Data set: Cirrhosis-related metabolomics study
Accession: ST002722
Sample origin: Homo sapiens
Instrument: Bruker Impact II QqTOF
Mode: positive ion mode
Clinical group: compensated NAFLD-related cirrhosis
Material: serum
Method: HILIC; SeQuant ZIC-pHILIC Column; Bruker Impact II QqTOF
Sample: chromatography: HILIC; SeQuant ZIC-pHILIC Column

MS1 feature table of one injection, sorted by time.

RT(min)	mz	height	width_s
24.51	73.065	5.1e2	4
24.52	175.027	7.9e2	14
24.52	217.038	5.6e2	5
24.56	329.213	6.8e2	5
24.60	158.996	5.6e2	2
24.60	177.005	4.1e2	5
24.61	125.070	6.4e2	2
24.62	73.065	4.9e2	2
24.67	217.036	5.3e2	7
24.67	173.984	8.1e2	13
24.67	116.986	5.0e2	4
24.70	73.065	7.0e2	2
24.70	158.995	5.3e2	4
24.75	126.054	5.1e2	3
24.76	143.053	7.7e2	28
24.76	163.017	7.7e2	29
24.76	329.209	5.5e2	5
24.77	125.070	7.1e2	5
24.77	158.996	4.0e2	3
24.78	305.966	6.9e2	11
24.78	217.036	6.1e2	4
24.79	172.988	5.3e2	3
24.84	132.101	5.9e2	10
24.92	173.984	7.6e2	13
24.92	158.995	4.3e2	3
24.93	329.211	5.6e2	9
24.94	125.070	6.5e2	14
24.95	175.027	6.0e2	12
24.95	177.006	4.3e2	4
24.98	173.983	7.9e2	3
24.99	126.054	7.0e2	5
25.01	73.065	8.3e2	16
25.01	140.067	3.9e2	4
25.01	159.049	5.4e2	7
25.02	132.102	5.2e2	7
25.03	81.031	1.0e3	5
25.03	157.015	8.9e2	10
25.03	217.036	6.0e2	8
25.04	221.086	5.8e2	6
25.06	205.065	3.8e2	5
25.07	158.996	5.2e2	7
25.10	158.996	5.2e2	7
25.11	305.968	6.2e2	12
25.11	132.101	5.7e2	9
25.11	163.017	7.5e2	14
25.12	203.076	5.0e2	5
25.15	173.984	4.5e2	4
25.17	217.038	4.8e2	4
25.19	172.987	4.6e2	4
25.23	163.018	8.0e2	5
25.24	305.967	5.7e2	4
25.24	201.060	4.9e2	3
25.28	158.995	6.2e2	5
25.30	82.026	8.3e2	47
25.30	203.075	6.9e2	8
25.30	125.070	5.8e2	13
25.31	172.988	4.9e2	3
25.31	132.100	4.8e2	3
25.32	73.065	6.2e2	7
25.32	141.038	4.6e2	3
25.33	163.017	6.4e2	7
25.35	201.059	5.0e2	2
25.35	172.989	4.7e2	2
25.39	177.005	5.0e2	2
25.39	219.071	4.0e2	2
25.41	201.059	6.0e2	3
25.44	158.996	4.3e2	3
25.45	163.018	5.3e2	3
25.45	177.005	4.1e2	3
25.47	173.984	7.4e2	17
25.47	203.075	7.0e2	24
25.48	125.071	5.4e2	2
25.49	141.038	4.4e2	2
25.51	128.070	5.7e2	4
25.55	132.101	6.3e2	5
25.57	141.039	4.0e2	3
25.59	315.235	6.3e2	3
25.61	175.027	6.3e2	15
25.61	173.985	6.7e2	7
25.62	163.017	8.3e2	15
25.63	329.212	6.2e2	16
25.65	305.966	7.1e2	5
25.66	73.065	6.5e2	7
25.67	201.060	6.0e2	11
25.67	217.037	5.8e2	6
25.69	145.007	4.5e2	3
25.69	172.988	4.4e2	3
25.70	173.983	5.8e2	5
25.70	125.070	6.8e2	18
25.70	130.086	5.2e2	2
25.71	141.038	6.7e2	5
25.72	132.101	6.2e2	6
25.74	73.065	5.2e2	5
25.74	201.059	5.2e2	3
25.75	172.989	4.0e2	2
25.78	219.070	5.7e2	5
25.79	82.026	8.6e2	44
25.79	128.070	6.2e2	4
25.80	163.017	4.6e2	6
25.81	73.065	4.6e2	5
